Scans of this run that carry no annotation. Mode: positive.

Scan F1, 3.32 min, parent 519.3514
59.063(27) / 116.967(166) / 177.025(177) / 194.055(49) / 195.035(926) / 218.049(70) / 234.980(54) / 235.079(999) / 239.158(55) / 268.294(39) / 326.282(288) / 351.329(44) / 416.346(96) / 459.251(25) / 460.264(101) / 461.297(503) / 461.387(279) / 501.475(106) / 502.327(79) / 502.390(106)

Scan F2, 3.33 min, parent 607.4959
219.168(12) / 221.186(14) / 323.226(999) / 341.239(232) / 359.247(17) / 367.290(14) / 547.237(28) / 549.340(36) / 607.492(773)

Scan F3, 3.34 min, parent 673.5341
329.243(999) / 330.238(16) / 367.281(218) / 389.268(91) / 400.240(32) / 484.361(19) / 548.021(35) / 560.051(25) / 613.485(24) / 613.510(80) / 614.189(37) / 615.190(11) / 618.172(11) / 631.505(73) / 632.196(11) / 635.445(43) / 656.445(22) / 671.383(11) / 673.528(719)

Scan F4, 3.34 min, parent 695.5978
59.063(34) / 184.074(19) / 185.086(10) / 217.016(58) / 329.244(17) / 350.179(14) / 350.302(27) / 350.318(14) / 351.307(999) / 355.227(11) / 373.220(18) / 411.034(103) / 411.053(51) / 429.047(47) / 580.537(135) / 635.453(160) / 635.499(45) / 695.596(170)

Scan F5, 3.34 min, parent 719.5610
184.074(31) / 195.036(27) / 525.386(53) / 659.277(30) / 659.315(69) / 659.451(10) / 677.320(20) / 702.447(10) / 719.555(999)

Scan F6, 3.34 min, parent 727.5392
309.208(168) / 323.225(225) / 327.223(36) / 341.233(40) / 382.266(18) / 383.249(125) / 441.993(12) / 442.987(12) / 443.267(218) / 461.268(11) / 607.495(255) / 625.505(22) / 667.516(999) / 668.502(12) / 668.532(12) / 685.528(21) / 727.542(65)

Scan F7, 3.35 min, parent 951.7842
309.207(61) / 323.228(81) / 341.229(19) / 383.247(22) / 607.495(149) / 625.512(20) / 667.513(999) / 685.503(11) / 685.541(11) / 891.742(18) / 891.769(61) / 951.783(238)

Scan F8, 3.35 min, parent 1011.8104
309.209(48) / 383.248(14) / 401.272(11) / 443.171(22) / 607.492(17) / 653.510(14) / 667.514(999) / 668.502(45) / 685.539(26) / 727.398(14) / 727.431(19) / 727.470(14) / 727.537(130) / 951.664(25) / 951.696(38) / 951.783(87) / 951.839(11) / 1011.808(705)

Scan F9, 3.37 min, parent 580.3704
59.062(14) / 100.115(44) / 114.949(24) / 116.971(60) / 184.074(50) / 195.038(999) / 219.173(711) / 503.305(50) / 522.236(101) / 522.302(76) / 522.350(76) / 522.401(177) / 524.356(25) / 524.377(51) / 545.349(77) / 562.482(288)

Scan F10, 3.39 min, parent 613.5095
195.036(48) / 219.170(57) / 279.237(54) / 280.238(67) / 297.238(21) / 298.247(47) / 315.267(29) / 316.251(18) / 329.242(999) / 408.374(20) / 419.290(45) / 419.367(20) / 420.386(35) / 420.396(78) / 488.084(25) / 553.377(23) / 560.465(43) / 560.500(49) / 578.464(24) / 578.494(28) / 596.489(152) / 613.503(547)

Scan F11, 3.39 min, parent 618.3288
184.072(6) / 195.035(7) / 232.980(6) / 337.236(8) / 411.288(8) / 500.163(10) / 517.257(47) / 557.169(9) / 558.147(7) / 558.185(13) / 559.169(150) / 559.201(9) / 601.356(6) / 618.330(999)

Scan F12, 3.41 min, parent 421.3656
59.062(48) / 95.088(11) / 146.988(13) / 169.022(121) / 195.037(53) / 217.014(40) / 257.002(60) / 309.213(9) / 313.993(86) / 325.036(10) / 326.044(136) / 338.204(10) / 339.195(96) / 339.208(20) / 342.294(10) / 376.267(52) / 386.300(21) / 403.348(25) / 403.371(101) / 404.150(87) / 404.295(11) / 421.362(999)

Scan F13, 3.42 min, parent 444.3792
59.063(531) / 100.112(85) / 165.085(27) / 219.205(32) / 250.182(61) / 310.216(154) / 323.227(204) / 324.228(780) / 328.236(39) / 341.239(62) / 342.238(84) / 345.348(61) / 363.358(107) / 381.369(353) / 383.245(36) / 384.249(228) / 384.302(54) / 409.364(189) / 427.268(25) / 427.316(89) / 427.379(28) / 444.378(999)

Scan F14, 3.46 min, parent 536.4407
59.062(63) / 140.071(42) / 176.070(28) / 281.055(30) / 414.374(34) / 442.369(132) / 460.376(302) / 476.849(12) / 478.386(999) / 503.120(13) / 518.475(10) / 536.438(828)

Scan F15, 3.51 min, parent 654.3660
165.031(13) / 297.123(12) / 353.186(76) / 525.212(34) / 581.275(147) / 637.338(999) / 654.361(144)

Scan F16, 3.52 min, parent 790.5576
124.999(6) / 184.074(192) / 605.551(5) / 730.495(12) / 772.545(225) / 788.020(10) / 790.553(999)

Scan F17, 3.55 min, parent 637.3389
133.086(11) / 165.032(29) / 177.109(15) / 239.085(11) / 241.063(18) / 297.124(23) / 337.036(12) / 353.188(99) / 393.084(16) / 443.341(9) / 502.818(9) / 517.247(11) / 525.181(16) / 525.206(29) / 525.228(17) / 577.278(21) / 581.231(49) / 581.272(155) / 581.301(14) / 628.949(39) / 628.975(10) / 637.339(999)

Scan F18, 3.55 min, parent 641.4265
59.063(20) / 195.036(64) / 203.145(54) / 219.173(999) / 253.090(19) / 361.217(18) / 361.230(15) / 371.038(14) / 371.054(38) / 389.050(14) / 447.384(25) / 448.379(58) / 458.383(63) / 582.377(25) / 582.392(29) / 583.079(12) / 583.417(41) / 624.381(42) / 624.422(20)

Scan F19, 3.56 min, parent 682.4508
59.062(79) / 133.095(8) / 165.097(17) / 219.173(10) / 553.339(16) / 581.258(25) / 619.170(17) / 622.169(42) / 622.350(34) / 624.463(34) / 637.322(244) / 637.363(9) / 665.460(53) / 682.451(999)

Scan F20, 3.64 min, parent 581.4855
59.062(154) / 133.103(17) / 185.130(30) / 387.380(59) / 447.431(16) / 501.388(28) / 527.503(34) / 545.471(52) / 545.501(81) / 546.473(52) / 563.271(53) / 563.469(53) / 563.492(124) / 581.489(999)

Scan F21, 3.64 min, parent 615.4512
89.062(28) / 133.085(32) / 177.112(29) / 195.039(24) / 221.139(19) / 245.228(57) / 246.225(27) / 263.242(41) / 264.246(28) / 281.248(175) / 282.252(140) / 299.260(75) / 300.262(45) / 317.269(85) / 318.270(75) / 556.168(37) / 557.168(36) / 580.501(58) / 598.457(37) / 598.520(70) / 606.945(89) / 615.454(999)

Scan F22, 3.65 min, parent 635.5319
59.063(194) / 195.033(33) / 337.201(25) / 337.221(17) / 355.215(386) / 373.221(9) / 373.250(18) / 383.313(45) / 399.305(48) / 445.360(38) / 498.158(10) / 500.162(51) / 573.188(22) / 575.146(22) / 577.390(33) / 618.148(42) / 618.180(178) / 618.494(34) / 635.530(999)

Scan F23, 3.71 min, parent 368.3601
59.063(999) / 60.049(16) / 60.062(21) / 102.094(51) / 133.105(12) / 149.025(160) / 193.127(29) / 195.037(22) / 200.133(22) / 273.258(35) / 278.005(62) / 278.015(18) / 307.980(84) / 333.199(94) / 333.221(29) / 351.238(102) / 351.265(30) / 351.287(87) / 368.365(420)

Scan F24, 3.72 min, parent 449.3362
59.063(999) / 79.051(11) / 116.964(30) / 137.135(14) / 153.129(20) / 195.033(50) / 256.957(32) / 272.979(20) / 361.354(15) / 368.347(15) / 381.295(16) / 449.333(933)

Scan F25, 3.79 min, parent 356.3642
59.063(999) / 161.095(147) / 176.118(45) / 177.089(34) / 227.121(13) / 249.176(73) / 249.187(142) / 253.144(91) / 298.318(64) / 338.229(79) / 339.322(39) / 356.359(557)

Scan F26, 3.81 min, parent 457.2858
59.063(94) / 232.925(25) / 250.993(35) / 289.098(63) / 289.106(19) / 296.283(19) / 297.138(29) / 299.003(19) / 314.992(102) / 323.227(392) / 323.239(76) / 337.239(380) / 341.237(72) / 345.164(199) / 355.253(104) / 396.986(298) / 397.260(254) / 401.220(712) / 421.198(23) / 423.240(46) / 440.257(46) / 457.290(999)

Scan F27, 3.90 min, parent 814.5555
184.073(189) / 619.184(6) / 620.188(6) / 778.550(6) / 796.542(197) / 811.932(6) / 814.551(999)

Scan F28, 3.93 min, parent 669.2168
59.063(214) / 59.084(7) / 353.188(6) / 354.190(22) / 545.037(14) / 557.166(28) / 596.311(7) / 616.172(117) / 633.162(30) / 634.502(15) / 652.364(353) / 669.217(999)

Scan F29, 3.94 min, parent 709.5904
59.051(18) / 59.061(31) / 117.090(59) / 175.133(114) / 184.071(10) / 184.077(17) / 233.177(66) / 291.214(21) / 349.259(19) / 425.310(999) / 650.153(19) / 690.357(13) / 692.357(20) / 692.563(220)

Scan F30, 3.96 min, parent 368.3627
59.065(999) / 149.020(203) / 333.249(208) / 351.215(533) / 368.365(709)

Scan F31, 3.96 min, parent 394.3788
59.063(999) / 59.084(12) / 89.062(29) / 151.091(19) / 195.124(138) / 232.983(67) / 251.000(16) / 293.001(49) / 293.184(26) / 377.260(19) / 377.323(115) / 394.381(484)

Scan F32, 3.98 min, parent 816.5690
184.073(123) / 185.075(7) / 496.339(5) / 758.587(5) / 798.559(196) / 798.623(5) / 799.586(6) / 813.961(7) / 816.567(999)

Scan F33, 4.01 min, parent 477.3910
82.990(13) / 83.050(14) / 117.010(66) / 135.020(16) / 147.020(54) / 159.021(23) / 165.031(161) / 183.042(259) / 198.993(10) / 215.082(15) / 229.002(608) / 271.050(36) / 361.097(14) / 379.107(148) / 417.161(34) / 435.169(999) / 445.368(26) / 477.391(128)

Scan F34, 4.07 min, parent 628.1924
73.049(22) / 207.033(58) / 221.083(18) / 223.063(206) / 225.040(31) / 241.071(44) / 267.000(179) / 268.978(23) / 281.052(187) / 285.003(20) / 297.085(89) / 299.056(20) / 341.016(202) / 355.069(862) / 371.100(999) / 389.114(22) / 415.256(18) / 429.082(163) / 445.118(225) / 593.151(92) / 611.173(24) / 628.188(431)

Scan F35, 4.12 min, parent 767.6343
59.052(18) / 115.073(13) / 117.090(59) / 175.132(98) / 233.175(78) / 291.216(72) / 349.264(20) / 407.309(10) / 483.350(999) / 750.606(312) / 767.627(525)

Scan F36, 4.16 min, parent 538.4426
59.062(128) / 60.064(211) / 75.043(38) / 100.112(999) / 104.106(532) / 123.115(98) / 221.084(33) / 223.060(66) / 281.047(437) / 341.005(82) / 457.406(47) / 503.361(498) / 503.424(87) / 521.438(152)

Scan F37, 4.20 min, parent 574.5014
139.113(31) / 185.159(26) / 195.178(35) / 211.243(45) / 223.201(34) / 227.204(34) / 237.220(44) / 241.225(25) / 251.245(25) / 255.232(34) / 275.273(24) / 279.267(32) / 303.312(32) / 325.311(28) / 401.411(133) / 419.421(481) / 437.433(999) / 465.430(434) / 521.454(167) / 539.467(331) / 557.475(771) / 574.502(184)

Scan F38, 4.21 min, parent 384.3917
59.063(947) / 128.066(34) / 175.134(80) / 195.030(42) / 366.323(58) / 367.213(174) / 367.374(261) / 384.393(999)

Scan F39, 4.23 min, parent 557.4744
55.056(47) / 57.075(14) / 81.072(26) / 113.137(10) / 133.088(33) / 199.170(27) / 213.180(42) / 227.202(96) / 241.210(134) / 269.237(63) / 358.056(54) / 372.229(74) / 374.098(56) / 401.416(346) / 419.420(438) / 437.433(999) / 465.430(272) / 521.447(44) / 521.468(22) / 539.450(156) / 557.478(87)

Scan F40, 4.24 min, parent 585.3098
59.063(12) / 89.064(14) / 116.968(90) / 133.084(17) / 134.977(24) / 175.146(12) / 177.122(16) / 195.036(999) / 287.249(20) / 305.270(11) / 372.223(12) / 524.976(14) / 527.316(14) / 585.318(171)

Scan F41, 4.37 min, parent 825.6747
59.052(13) / 117.090(39) / 175.132(93) / 184.073(22) / 233.173(76) / 291.216(44) / 349.257(26) / 465.338(14) / 541.392(999) / 807.549(32) / 807.584(11) / 808.645(373) / 825.668(669)

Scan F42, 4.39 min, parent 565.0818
116.970(27) / 133.109(21) / 137.096(22) / 157.100(25) / 195.036(258) / 211.143(13) / 223.154(14) / 237.082(14) / 265.204(15) / 268.950(30) / 283.205(36) / 295.211(16) / 310.985(38) / 311.001(26) / 329.008(174) / 335.242(21) / 353.043(30) / 361.249(58) / 369.861(35) / 371.051(999) / 427.294(56) / 428.316(19)

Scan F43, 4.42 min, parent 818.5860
184.073(137) / 759.466(10) / 800.573(205) / 818.583(999)

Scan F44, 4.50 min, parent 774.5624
184.073(247) / 756.549(681) / 774.556(999)

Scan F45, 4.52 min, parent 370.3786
57.073(47) / 59.063(999) / 60.072(19) / 85.104(23) / 109.103(19) / 123.117(47) / 149.137(22) / 177.130(24) / 179.103(16) / 227.133(28) / 232.987(93) / 325.331(91) / 335.332(34) / 353.199(57) / 353.292(115) / 353.337(75) / 353.347(20) / 370.382(433)

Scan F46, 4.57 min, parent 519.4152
59.062(172) / 59.079(26) / 180.976(23) / 180.990(18) / 181.042(23) / 361.327(96) / 439.286(36) / 443.350(37) / 461.371(75) / 484.205(10) / 484.374(38) / 501.351(125) / 501.381(19) / 519.415(999)

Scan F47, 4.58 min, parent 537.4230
59.062(225) / 147.070(9) / 153.063(9) / 195.040(40) / 200.040(5) / 238.992(33) / 239.007(6) / 281.044(53) / 282.051(66) / 298.121(12) / 342.020(27) / 417.158(22) / 457.353(31) / 493.273(16) / 504.101(56) / 520.149(47) / 537.425(999)

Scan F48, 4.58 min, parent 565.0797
116.968(38) / 118.986(13) / 184.864(16) / 195.038(292) / 252.957(13) / 268.952(55) / 310.991(19) / 329.008(126) / 353.040(85) / 371.053(999) / 529.875(12) / 529.908(15) / 565.084(96)

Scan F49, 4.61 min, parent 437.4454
55.056(21) / 59.063(46) / 83.087(60) / 100.113(999) / 119.085(27) / 153.054(31) / 256.961(27) / 292.212(22) / 295.207(25) / 310.213(21) / 321.264(23) / 339.242(29) / 375.281(85) / 376.290(35) / 377.293(423) / 394.293(22) / 395.301(100) / 419.349(59) / 419.391(26) / 420.238(26) / 420.317(24) / 437.444(414)

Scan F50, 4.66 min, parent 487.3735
59.064(374) / 146.876(13) / 151.072(38) / 165.094(80) / 232.986(63) / 249.154(33) / 324.909(112) / 427.010(379) / 445.026(44) / 445.339(65) / 445.363(543) / 469.337(67) / 487.369(999)

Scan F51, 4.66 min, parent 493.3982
59.064(405) / 59.085(28) / 195.040(51) / 223.056(68) / 239.003(56) / 307.114(64) / 420.220(74) / 476.291(178) / 476.306(76) / 493.400(999)

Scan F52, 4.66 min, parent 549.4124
119.083(47) / 133.106(110) / 145.100(86) / 169.100(25) / 171.115(37) / 183.118(39) / 197.133(47) / 203.142(41) / 211.144(28) / 213.164(28) / 239.181(88) / 249.167(60) / 297.159(66) / 349.253(36) / 389.279(38) / 403.308(57) / 411.296(39) / 427.296(59) / 428.357(148) / 469.344(155) / 532.176(66) / 549.412(999)

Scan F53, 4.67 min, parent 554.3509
59.064(44) / 73.051(14) / 207.033(47) / 217.017(999) / 223.062(49) / 264.278(53) / 281.052(41) / 355.074(224) / 360.320(155) / 371.106(189) / 376.287(16) / 436.301(103) / 436.319(103) / 554.356(261)

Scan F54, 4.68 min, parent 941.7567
115.077(11) / 117.090(28) / 175.131(63) / 233.175(67) / 291.214(84) / 349.259(48) / 407.306(33) / 657.475(999) / 924.699(64) / 924.721(111) / 924.748(115) / 941.754(898)

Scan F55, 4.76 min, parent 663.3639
59.063(47) / 184.074(154) / 185.078(41) / 186.077(27) / 495.266(9) / 605.309(78) / 607.397(14) / 663.366(999)

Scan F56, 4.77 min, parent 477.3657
57.072(21) / 59.063(24) / 147.115(26) / 193.040(26) / 205.041(17) / 213.162(46) / 215.142(107) / 223.051(168) / 241.062(15) / 243.172(45) / 271.205(175) / 279.114(280) / 281.144(18) / 297.125(18) / 305.034(129) / 335.176(533) / 343.089(26) / 361.097(367) / 415.841(14) / 417.157(999) / 418.174(21) / 477.367(36)

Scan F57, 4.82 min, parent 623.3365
223.052(155) / 224.055(117) / 225.057(51) / 271.206(58) / 272.209(86) / 273.213(62) / 279.114(108) / 280.118(132) / 281.121(77) / 335.178(74) / 336.181(127) / 337.184(101) / 434.157(48) / 435.156(47) / 453.121(56) / 454.124(210) / 455.127(275) / 509.186(77) / 510.188(511) / 511.191(999) / 566.250(212) / 567.254(786)

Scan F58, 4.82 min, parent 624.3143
223.050(17) / 224.055(20) / 225.055(19) / 272.209(16) / 273.210(13) / 279.114(14) / 280.120(22) / 281.122(21) / 282.126(11) / 335.178(11) / 336.182(18) / 337.183(20) / 338.184(15) / 454.126(19) / 455.126(45) / 456.131(37) / 510.181(28) / 511.188(116) / 512.194(192) / 567.257(57) / 568.256(161) / 624.318(999)

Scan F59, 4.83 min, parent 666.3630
279.113(15) / 279.225(10) / 335.169(10) / 335.189(12) / 433.147(22) / 453.107(8) / 453.126(14) / 509.185(108) / 565.245(49) / 621.306(787) / 666.365(999)

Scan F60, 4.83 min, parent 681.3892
59.063(60) / 215.142(11) / 223.052(33) / 271.205(31) / 279.114(37) / 335.177(53) / 397.052(11) / 453.121(64) / 509.185(290) / 510.190(13) / 565.246(223) / 621.309(999) / 622.314(48)

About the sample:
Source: Homo sapiens
Treatment: electroconvulsive therapy
Time: baseline before first ECT
Method: QTOF positive mode
Material: blood plasma
Clinical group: treatment-resistant depression
Data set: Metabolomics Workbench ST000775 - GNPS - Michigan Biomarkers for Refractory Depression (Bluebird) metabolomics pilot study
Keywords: Metabolomics Workbench, ST000775, MS analysis
